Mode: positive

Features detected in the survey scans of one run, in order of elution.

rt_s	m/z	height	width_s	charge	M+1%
296	218.977	3.2e3	5	-	-
296	217.104	2.7e3	17	-	-
296	249.918	2.6e3	15	-	-
297	257.972	3.5e3	4	-	-
297	261.110	3.1e3	7	-	-
297	605.549	5.0e3	36	-	-
298	790.554	2.7e3	33	-	-
299	385.307	6.7e3	2	-	-
299	149.022	2.9e3	1	-	-
299	216.083	2.3e3	5	-	-
299	156.984	2.5e3	44	-	-
300	168.565	2.4e3	87	-	-
301	188.918	1.3e4	1	-	-
301	316.055	1.3e4	1	-	-
301	318.877	1.1e4	1	-	-
301	231.910	8.8e3	3	-	-
301	77.038	5.5e3	2	-	-
301	100.111	5.5e3	1	-	-
301	273.954	4.7e3	6	-	-
301	229.140	4.3e3	28	-	-
301	361.867	3.3e3	1	-	-
301	302.080	2.5e3	3	-	-
301	288.249	3.3e3	2	-	-
301	255.945	1.6e4	46	-	-
302	272.257	3.2e3	3	-	-
302	282.903	4.0e3	11	-	-
302	278.027	3.2e3	6	-	-
302	605.548	5.1e3	10	-	-
302	260.238	4.4e3	3	-	-
303	112.006	2.9e3	140	-	-
303	606.553	2.3e3	35	-	-
304	200.237	8.6e3	2	1	15
304	245.914	2.3e3	5	-	-
304	125.083	2.6e3	19	-	-
304	245.917	2.5e3	9	-	-
304	788.609	2.6e3	8	1	41
305	219.899	3.6e3	9	-	-
305	177.954	3.9e3	6	-	-
305	215.927	2.3e3	4	-	-
305	443.232	4.0e3	3	-	-
305	302.271	2.4e3	3	-	-
306	318.108	3.3e3	3	-	-
306	225.911	3.9e3	5	-	-
306	203.045	3.9e3	2	-	-
307	165.069	1.2e4	2	-	-
307	201.045	1.2e4	2	-	-
307	166.077	5.0e3	2	-	-
307	237.002	4.7e3	3	-	-
307	257.975	3.6e3	29	-	-
307	218.974	3.6e3	18	-	-
307	241.976	2.5e3	2	-	-
307	236.073	2.4e3	13	-	-
308	278.027	3.2e3	3	-	-
308	169.976	2.8e3	66	-	-
308	231.910	6.1e3	3	-	-
308	125.082	2.9e3	7	-	-
309	214.251	6.8e3	3	-	-
309	282.903	4.3e3	20	-	-
310	158.961	1.2e4	191	-	-
310	348.991	8.4e3	4	1	11
310	329.004	4.4e3	3	-	-
310	327.007	4.3e3	3	-	-
310	251.000	3.6e3	2	-	-
310	273.951	3.2e3	5	-	-
310	352.985	2.5e3	3	-	-
310	216.089	2.3e3	3	-	-
310	273.955	3.0e3	3	-	-
310	348.215	2.4e3	3	-	-
311	177.953	4.1e3	23	-	-
311	627.533	4.9e3	59	-	-
311	256.954	4.2e3	36	-	-
312	219.896	3.4e3	3	-	-
312	99.512	2.8e3	44	-	-
312	256.299	6.5e3	3	-	-
312	289.104	4.1e3	3	-	-
312	414.756	2.6e3	45	-	-
313	272.936	8.7e3	6	-	-
313	228.267	5.6e3	3	-	-
313	274.968	2.3e3	4	-	-
313	278.027	3.1e3	3	-	-
313	217.104	2.9e3	9	-	-
314	219.899	3.3e3	7	-	-
314	215.924	2.3e3	10	-	-
314	125.087	2.8e3	5	-	-
315	245.914	2.6e3	8	-	-
315	233.077	2.4e3	33	-	-
315	273.955	3.2e3	4	-	-
315	703.566	2.5e3	7	-	-
315	216.086	2.4e3	4	-	-
316	231.907	6.8e3	18	-	-
316	218.977	2.8e3	4	-	-
316	238.216	6.8e3	3	1	15
316	369.351	3.2e3	20	-	-
316	732.551	3.1e3	19	1	39
316	260.238	2.9e3	2	-	-
317	354.282	2.5e3	13	-	-
317	236.999	5.2e3	18	-	-
318	245.917	2.6e3	5	-	-
318	125.087	3.1e3	2	-	-
318	445.364	2.7e3	3	-	-
319	761.591	4.1e3	5	-	-
319	174.127	2.9e3	3	-	-
319	413.335	2.7e3	8	-	-
320	280.263	7.0e3	3	-	-
320	399.769	4.6e3	19	-	-
320	242.285	2.6e3	4	-	-
321	209.191	3.0e3	5	-	-
321	242.282	2.6e3	5	-	-
321	219.896	3.2e3	3	-	-
322	282.907	3.9e3	5	-	-
322	225.911	3.8e3	16	-	-
322	169.976	3.0e3	8	-	-
322	261.110	2.8e3	4	-	-
323	273.955	3.2e3	6	-	-
324	369.349	4.0e3	6	1	31
324	156.985	2.3e3	17	-	-
325	460.268	1.8e4	3	1	28
325	453.166	7.4e3	3	1	22
325	231.907	6.1e3	6	-	-
325	126.990	5.2e3	62	-	-
325	514.317	3.2e3	3	-	-
325	400.272	2.5e3	34	-	-
325	415.211	7.2e3	3	1	27
325	260.925	2.4e3	7	-	-
325	272.936	9.0e3	10	-	-
326	272.933	8.4e3	2	-	-
326	279.096	7.7e3	3	-	-
326	362.172	3.2e3	2	-	-
327	219.896	3.1e3	3	-	-
327	217.104	3.1e3	5	-	-
327	460.257	1.8e4	2	1	18
327	238.112	4.6e3	3	-	-
327	261.110	2.7e3	3	-	-
327	475.218	1.9e4	3	1	22
328	218.977	2.5e3	6	-	-
328	278.027	2.7e3	3	-	-
328	218.974	2.5e3	4	-	-
329	215.093	5.5e3	191	-	-
329	282.907	4.1e3	3	-	-
329	395.327	4.0e3	3	-	-
329	337.233	5.7e3	3	-	-
329	219.899	3.3e3	17	-	-
330	463.259	2.3e3	32	-	-
330	293.211	7.3e3	3	1	20
330	229.142	3.9e3	3	-	-
330	311.148	2.5e3	2	-	-
330	216.086	2.3e3	2	-	-
331	198.939	1.7e4	1	1	7
331	188.919	1.4e4	1	-	-
331	316.055	1.4e4	2	-	-
331	318.876	1.3e4	1	-	-
331	231.908	1.2e4	9	-	-
331	101.950	1.1e4	2	-	-
331	151.035	9.0e3	88	-	-
331	280.097	8.9e3	2	-	-
331	100.111	5.3e3	1	-	-
331	273.955	5.1e3	8	-	-
331	77.038	4.5e3	1	-	-
331	361.866	3.5e3	1	-	-
331	302.082	3.0e3	3	-	-
331	132.902	2.7e3	85	-	-
331	216.950	2.6e3	21	-	-
331	370.351	2.4e3	1	-	-
331	539.210	1.3e4	2	1	21
331	279.092	8.7e3	31	-	-
331	73.532	5.0e3	177	-	-
331	225.911	4.6e3	29	-	-
331	111.010	3.1e3	158	-	-
331	169.978	2.4e3	54	-	-
331	260.925	2.4e3	17	-	-
331	204.888	2.5e3	24	-	-
331	245.917	2.4e3	14	-	-
332	282.903	4.0e3	6	-	-
332	258.281	3.7e3	2	-	-
332	257.979	3.3e3	3	-	-
333	318.299	9.3e3	2	-	-
333	278.027	2.9e3	5	-	-
333	459.380	7.6e3	3	1	29
333	236.999	4.5e3	9	-	-
334	177.949	3.4e3	5	-	-
334	272.936	8.7e3	3	-	-
334	628.537	2.5e3	42	-	-
335	577.519	2.8e3	84	1	44
335	455.384	9.8e3	3	-	-
335	282.907	4.1e3	3	-	-
335	400.273	2.6e3	7	-	-
335	61.008	8.2e3	182	-	-
335	229.139	4.0e3	6	-	-
336	284.144	2.3e3	3	-	-
337	375.215	2.9e3	4	-	-
337	103.075	2.7e3	3	-	-
337	382.316	1.4e4	3	1	22
337	175.133	7.9e3	3	-	-
337	627.532	5.3e3	27	-	-
337	104.107	3.9e3	3	-	-
337	788.612	2.4e3	16	-	-
338	468.305	1.5e4	3	1	20
338	257.975	3.2e3	3	1	24
338	321.135	2.9e3	4	-	-
338	786.597	4.7e3	42	-	-
